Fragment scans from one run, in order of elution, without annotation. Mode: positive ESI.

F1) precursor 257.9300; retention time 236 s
123.0650 123
170.2101 119
183.0317 146
184.0768 134
216.8682 393
226.2217 357
234.9519 160
239.0358 272
240.0825 539
241.1264 999

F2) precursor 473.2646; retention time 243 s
371.3201 282
375.2462 144
413.2476 202
413.9445 175
415.1816 141
417.2811 387
429.4384 179
437.4352 322
450.3739 176
455.3781 999

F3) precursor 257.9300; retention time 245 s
98.9692 164
171.0819 212
182.1890 125
213.1324 127
216.9256 999
222.1660 244
223.0375 215
239.1757 821
240.1686 372
241.0361 843

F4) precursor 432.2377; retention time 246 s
320.9666 75
377.0463 80
378.2316 64
387.1632 42
396.2298 369
413.3712 64
414.2336 379
415.1247 999

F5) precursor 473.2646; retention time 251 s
343.3343 119
357.2127 176
371.2181 303
377.2356 122
415.1522 344
416.0038 118
417.2899 150
429.2195 104
437.3311 365
455.2979 999

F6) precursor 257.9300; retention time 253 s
154.9628 175
156.0530 150
170.0846 194
196.8705 344
198.1179 248
216.9058 472
222.1292 173
226.0382 162
240.2293 367
241.2377 999

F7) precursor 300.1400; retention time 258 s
181.0881 71
199.0801 94
236.1224 75
254.2607 76
258.2310 102
264.2791 187
272.2485 122
282.3058 610
283.2125 999
284.1599 66

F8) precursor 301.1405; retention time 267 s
240.2326 209
245.0787 9
301.1433 999

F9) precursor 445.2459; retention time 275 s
333.1694 87
347.2762 106
383.2929 72
385.1997 198
409.2973 324
426.5018 163
427.3258 999
428.3021 141
429.0623 938
436.8065 155

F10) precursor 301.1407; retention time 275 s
240.2327 195
301.1433 999

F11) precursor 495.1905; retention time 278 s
165.0315 113
181.0264 114
195.0422 999
245.0943 90
283.1097 73
313.1203 210
369.1830 382
383.0663 65
439.1290 928
495.1913 532

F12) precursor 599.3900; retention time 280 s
184.0145 349
215.9971 180
298.0847 999
302.1341 83
385.1651 214
467.3092 113
499.2429 292
501.1040 84
581.1441 107
582.3954 75

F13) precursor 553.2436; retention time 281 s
327.2751 194
371.1069 161
455.2788 162
493.2007 302
494.4563 166
495.1622 999
497.3024 182
518.4669 131
534.2231 181
535.2868 839

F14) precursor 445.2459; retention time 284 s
333.2333 64
343.0912 85
382.0654 94
385.1090 149
403.1852 64
409.2365 237
427.1651 999
428.2157 110
428.9998 476
436.7668 126

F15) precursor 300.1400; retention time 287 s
123.0261 120
200.1352 116
206.9764 100
215.0790 101
237.1007 104
242.1819 86
254.3154 142
265.2624 175
282.2695 533
283.2096 999

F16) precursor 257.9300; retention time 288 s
167.9175 100
171.1559 97
173.1104 137
180.1480 83
187.0825 145
211.1374 111
216.9391 163
239.1116 480
240.2180 999
241.2060 618

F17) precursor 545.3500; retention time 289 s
385.1844 68
387.1498 85
447.0239 98
460.0066 94
484.9876 999
486.0347 74
487.0284 149
509.2109 77
527.2373 490
528.2423 70

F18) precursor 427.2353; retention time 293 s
111.0445 56
226.8862 84
306.8513 200
328.8343 999
409.8062 50

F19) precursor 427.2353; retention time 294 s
128.9197 149
269.1187 999
287.1481 124
328.8759 210
343.1483 88
367.2619 137
369.2519 149
391.3279 244
409.2518 798
410.2118 292

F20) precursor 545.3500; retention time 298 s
96.0806 999
97.0839 349
108.9039 42
134.9866 57
384.8241 50
385.7498 61
405.4696 50
464.7905 101
485.1036 325
499.8688 51

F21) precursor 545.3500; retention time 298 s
394.1259 87
425.2812 117
485.1891 999
487.3759 188
489.1591 90
503.1211 150
507.0945 81
509.5247 84
527.4346 535
528.3329 88

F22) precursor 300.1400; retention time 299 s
136.9690 50
176.0802 91
199.1830 56
200.0327 64
254.1870 75
258.2281 51
264.1764 45
264.8718 49
282.2502 554
283.2609 999

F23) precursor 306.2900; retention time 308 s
207.1963 619
208.1216 463
210.1306 606
220.9831 399
243.9903 377
246.0739 735
264.0598 332
279.1267 324
288.2079 999
289.0136 815

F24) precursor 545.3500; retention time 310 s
283.0868 127
427.1121 117
431.1206 113
485.1489 999
486.3443 227
488.8795 216
509.3157 130
526.4894 133
527.4230 437
528.4944 149

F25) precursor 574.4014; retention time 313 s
149.9650 328
219.8793 338
266.7372 320
319.3466 280
353.9455 324
375.4294 298
441.0121 370
493.7422 956
533.0654 999

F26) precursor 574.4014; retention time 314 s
477.0833 270
488.5849 370
500.3053 298
514.1232 444
515.1179 351
516.2953 275
519.2222 205
555.2192 547
556.3134 919
557.1841 999

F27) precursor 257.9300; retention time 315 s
74.9513 230
101.1151 150
183.2233 150
187.1277 182
197.9354 185
212.2554 333
213.1765 316
216.9288 467
239.1386 524
240.1150 999

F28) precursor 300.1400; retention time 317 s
97.0519 155
98.9910 107
168.1306 131
198.9002 126
208.1554 86
224.2386 126
240.2134 183
259.1397 96
282.3192 945
283.2658 999

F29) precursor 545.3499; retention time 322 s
357.3586 178
371.2784 276
427.1122 129
433.2715 179
473.4475 127
478.9282 202
485.0723 391
501.0078 191
503.3564 199
527.5080 999

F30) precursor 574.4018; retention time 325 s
124.8813 315
133.0862 999
165.1161 340
184.0737 514
216.9922 352
231.1749 356
289.1491 331
413.7794 739
493.7468 737
533.0559 561

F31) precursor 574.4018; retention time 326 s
477.1855 88
489.2082 73
510.9117 105
514.1224 97
515.0834 184
538.5007 75
539.4351 125
555.4846 186
556.4026 494
557.3102 999

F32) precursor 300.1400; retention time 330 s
111.0911 134
129.1496 146
183.0833 148
198.0919 205
226.1633 152
239.9469 344
258.2224 145
282.3383 768
283.3209 999
292.0643 132

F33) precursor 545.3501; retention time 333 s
184.0388 186
210.8799 172
357.1222 176
385.1585 233
423.3029 191
447.0841 205
485.0603 454
487.1677 228
527.1224 999
528.2031 209

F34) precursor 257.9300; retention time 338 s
134.9319 184
173.0380 123
182.1749 259
197.1834 139
198.2350 205
212.2274 277
216.1293 235
216.7946 156
240.2921 999
241.1763 708

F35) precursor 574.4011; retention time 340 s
487.2021 344
489.4357 193
511.2784 212
513.1962 169
515.1288 173
531.4429 177
539.3197 198
555.4357 274
556.4590 712
557.3334 999

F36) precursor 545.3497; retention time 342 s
183.9528 240
283.1206 159
357.1332 192
433.2271 245
446.8870 173
485.0544 792
487.2924 241
526.4571 161
527.3335 999
528.3102 273

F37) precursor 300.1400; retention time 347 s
121.0250 187
153.8661 112
171.0592 99
179.0667 119
199.0434 153
224.2580 155
241.1008 100
255.1634 146
282.1974 990
283.2536 999

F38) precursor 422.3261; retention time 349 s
95.0571 185
108.9707 212
123.0498 190
243.2686 109
279.1584 174
293.1149 138
307.2121 174
321.2330 120
363.1957 999
404.2831 306

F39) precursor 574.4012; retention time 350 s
377.3996 305
487.3651 276
514.1645 272
515.1359 294
538.3837 227
539.2235 208
555.5576 385
556.4401 827
557.3922 999
574.4047 604

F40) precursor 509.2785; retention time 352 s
283.1736 168
339.1809 216
411.1269 134
449.0271 328
450.0681 106
453.1265 999
454.2346 203
490.4793 225
491.3477 539
492.2275 199

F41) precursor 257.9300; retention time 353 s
123.1511 219
158.1807 386
183.1683 250
193.1567 243
197.1571 226
211.0005 279
216.8428 280
222.1479 306
230.2722 241
241.1897 999

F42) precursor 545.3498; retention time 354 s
413.3488 186
425.3555 310
464.8996 308
485.1355 999
487.3286 370
502.8650 194
509.8361 185
526.2771 302
527.6691 812
528.7330 191

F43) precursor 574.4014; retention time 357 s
431.1033 226
487.2914 571
488.4810 288
511.1194 426
529.5659 162
530.3519 240
539.2516 310
555.3413 571
556.3168 999
557.3442 267

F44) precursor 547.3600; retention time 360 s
320.2375 86
384.3625 110
449.0007 198
487.0686 642
488.2995 165
528.4145 116
529.3120 843
530.2554 999
538.1924 295
538.9231 81

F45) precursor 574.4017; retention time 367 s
92.0328 287
356.6721 280
371.1617 485
377.1989 999
378.2014 378
434.9056 252
533.0650 500
555.3723 297
555.4337 323
556.4547 328

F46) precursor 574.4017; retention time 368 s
489.0684 152
490.1466 128
511.1802 131
514.0957 163
515.1786 249
538.6120 200
555.3277 394
556.4034 999
557.2337 487
565.5278 182

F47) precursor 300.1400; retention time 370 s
104.0707 999

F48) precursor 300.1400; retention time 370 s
151.1005 133
215.0397 102
238.1281 88
241.1712 115
254.0698 108
255.2509 214
258.0703 157
267.1744 83
282.2433 649
283.1773 999

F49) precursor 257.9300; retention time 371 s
104.0360 300
149.0689 329
153.0077 321
184.1018 244
201.1836 442
215.0349 243
216.9293 487
239.2525 789
240.1414 764
241.0760 999

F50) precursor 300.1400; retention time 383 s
155.0352 252
199.0138 175
239.1797 280
240.1499 213
241.1551 280
244.2468 175
258.1587 236
264.2554 257
282.2227 615
283.2266 999

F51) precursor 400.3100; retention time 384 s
122.0805 193
144.1019 237
199.0734 663
200.0764 344
220.2151 192
238.2250 377
340.2561 999
341.2589 708
375.0681 156
382.3166 178

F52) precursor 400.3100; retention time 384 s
199.1129 84
255.1754 60
256.1256 107
271.1486 59
299.0974 220
300.1000 598
340.1805 316
341.1693 120
382.2350 177
383.1835 999

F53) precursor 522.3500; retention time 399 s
184.0735 999
185.0770 412
186.0779 286
457.4038 44
458.4075 130
468.3914 61
486.4033 77

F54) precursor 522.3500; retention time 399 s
183.9842 866
184.9776 371
185.9950 246
457.3347 91
458.3183 54
467.3025 73
485.3127 139
486.3143 101
503.3234 348
504.2611 999

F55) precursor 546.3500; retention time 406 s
104.1069 454
105.1102 146
184.0734 999
185.0771 351
186.0778 223
528.3357 128
546.3463 467

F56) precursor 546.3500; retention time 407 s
184.0176 333
185.0104 104
185.9824 47
527.3007 817
528.2734 999
529.2839 550

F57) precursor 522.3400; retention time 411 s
104.1070 439
105.1103 147
184.0737 999
185.0772 355
186.0780 264
504.3358 115
522.3463 270

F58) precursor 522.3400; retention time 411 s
183.9970 286
185.0146 103
185.9990 67
503.3235 377
504.2716 999

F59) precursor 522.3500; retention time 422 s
104.1069 400
105.1102 131
167.9798 174
184.0736 999
185.0771 422
186.0779 284
461.2044 711
504.3350 125
522.3467 246

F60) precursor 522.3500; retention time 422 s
184.0148 158
185.0230 78
186.0312 57
461.1757 371
503.3604 82
504.3087 999

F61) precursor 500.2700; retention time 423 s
337.2742 44
439.2224 136
457.2329 999

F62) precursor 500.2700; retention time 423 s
439.1457 999
457.1403 941
482.1437 160
500.2636 42

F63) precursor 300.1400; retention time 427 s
114.1003 151
206.2417 127
226.1887 176
245.1435 86
253.9997 129
258.0795 127
264.1598 224
266.1564 124
282.1854 999
283.2209 286

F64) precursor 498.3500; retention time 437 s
184.0735 999
185.0771 415
186.0778 319

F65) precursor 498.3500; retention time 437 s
184.0409 894
185.0316 409
186.0367 272
478.3241 52
479.3351 378
480.3231 999

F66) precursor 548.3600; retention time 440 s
104.1069 408
105.1103 132
184.0736 999
185.0772 360
186.0779 234
530.3521 134
548.3616 496

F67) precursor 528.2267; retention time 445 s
184.0042 476
241.1498 125
377.1358 116
378.1632 369
387.2366 444
448.3246 183
469.2149 218
472.1082 376
510.3158 999
511.3401 135

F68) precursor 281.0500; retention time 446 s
150.0226 88
150.9778 178
169.0496 80
205.2212 218
206.0786 626
207.0413 901
221.1195 97
235.1895 90
245.1031 183
263.1838 999

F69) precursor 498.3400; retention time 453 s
104.1069 395
105.1102 130
184.0735 999
185.0771 357
186.0778 248
480.3353 79
498.3460 135

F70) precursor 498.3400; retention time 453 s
104.0337 87
105.0491 41
184.0547 348
185.0270 121
186.0352 50
478.4125 47
479.3423 999
480.3155 724

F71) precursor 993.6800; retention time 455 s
478.2961 129
479.3232 178
480.4165 103
496.3530 744
497.3110 999
498.2980 610
511.3560 71
599.3935 145
600.4374 272
601.4126 213

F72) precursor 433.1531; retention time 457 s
215.1236 114
223.0710 71
245.0565 81
271.1938 94
279.1387 317
321.0736 258
335.1886 730
377.1146 999
415.3364 46

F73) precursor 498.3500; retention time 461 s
104.1068 452
105.1102 156
184.0734 999
185.0769 428
186.0778 310
480.3346 131
498.3458 311

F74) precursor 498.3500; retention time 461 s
104.0361 72
184.0107 213
185.0137 110
186.0111 66
478.3150 47
479.2981 385
480.2892 999

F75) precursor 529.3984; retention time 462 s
104.1071 443
184.0737 999
346.3342 41
511.3900 97
529.4006 167

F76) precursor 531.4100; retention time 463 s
104.1069 524
105.1102 144
184.0734 999
185.0770 355
186.0777 269
513.3951 149
531.4052 664

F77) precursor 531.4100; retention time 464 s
184.0311 278
185.0318 96
186.0793 61
511.3965 42
512.3970 536
513.3829 999

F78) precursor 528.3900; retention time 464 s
104.1069 486
184.0735 999
510.3841 95

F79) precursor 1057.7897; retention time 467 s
104.1070 538
184.0736 921
511.3893 181
529.3998 999

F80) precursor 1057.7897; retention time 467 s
511.3967 178
528.5657 42
529.4050 999
543.3997 68
632.4877 234

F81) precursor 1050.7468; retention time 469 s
104.1069 566
184.0736 999
504.3459 97
511.3893 99
522.3564 522
529.3997 524

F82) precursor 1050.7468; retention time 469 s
504.2601 160
511.2974 159
522.2454 999
528.4802 49
529.2806 939
536.2699 57
543.2947 56
625.4122 246
632.3817 228

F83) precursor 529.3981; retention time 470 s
104.1069 370
105.1102 84
184.0735 999
185.0771 217
512.3922 114

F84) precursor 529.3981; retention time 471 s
184.0056 254
185.0887 52
511.3895 187
512.3508 999

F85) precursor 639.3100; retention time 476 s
393.0871 50
394.0901 85
395.0919 73
526.1838 128
527.1865 294
582.2462 237
583.2489 999
639.3122 162

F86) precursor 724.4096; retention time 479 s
627.0143 194
637.3830 370
638.4309 999
639.4833 325
663.4296 310
665.3842 198
666.7734 164
688.4653 199
706.5251 480
707.4354 212

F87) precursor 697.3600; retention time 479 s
227.0830 491
290.8593 461
469.0963 529
477.7633 528
525.1543 999
526.1671 964
568.5469 396

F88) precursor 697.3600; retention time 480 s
637.2611 999
638.2677 102
639.3585 96
688.3998 50

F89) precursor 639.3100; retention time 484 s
394.0895 84
395.0918 68
526.1839 127
527.1865 286
582.2462 210
583.2489 999
639.3124 156

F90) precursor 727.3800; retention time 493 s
369.1815 99
557.2104 45
613.2703 309
669.3331 999
727.3879 420

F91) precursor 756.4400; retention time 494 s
169.8537 44
184.0729 70
282.2014 43
369.1827 137
557.2002 47
603.5728 42
613.2684 509
669.3321 999
671.4026 45
756.4440 90

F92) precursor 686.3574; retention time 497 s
94.0125 210
102.0675 240
104.1065 315
124.8540 211
184.0737 999
386.2114 359
401.2086 315
531.6259 230
571.4012 437
600.9608 236

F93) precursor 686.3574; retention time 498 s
571.3536 50
668.4094 108
669.3448 999

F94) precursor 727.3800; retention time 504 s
629.3430 130
642.2473 125
669.2567 999
691.1354 44
709.2029 67
710.3929 41

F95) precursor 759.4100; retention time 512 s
184.0735 200
241.0628 70
245.0941 99
401.2089 999
661.4394 41
701.3583 364

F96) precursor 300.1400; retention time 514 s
208.1667 60
212.1356 50
240.1753 132
242.0480 78
255.2178 107
256.1658 51
263.9710 62
272.1513 65
282.2125 999
283.1454 684

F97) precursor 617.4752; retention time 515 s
335.2761 37
337.2487 448
338.2115 47
339.2553 802
532.1866 43
557.2903 55
598.7395 32
599.4841 100
600.5454 54
617.4669 999

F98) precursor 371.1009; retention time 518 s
149.0451 59
266.9995 459
268.9789 45
281.0518 102
285.0102 999
299.0620 75
355.0707 541

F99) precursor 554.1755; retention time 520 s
313.3075 68
371.1389 999
493.4033 106
494.4444 64
495.3485 55
496.4163 64
519.0629 162
535.4935 64
536.4799 186
537.4260 333

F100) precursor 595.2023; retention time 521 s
95.0850 569
175.1275 584
231.1728 494
253.0315 517
263.1117 689
296.8619 999
304.8781 637
404.3827 575
457.3519 652
559.4729 677

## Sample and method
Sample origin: Homo sapiens
Mass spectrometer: LTQ Velos ETD
Material: blood plasma
Method: LC-MS/MS lipidomics, positive mode
Clinical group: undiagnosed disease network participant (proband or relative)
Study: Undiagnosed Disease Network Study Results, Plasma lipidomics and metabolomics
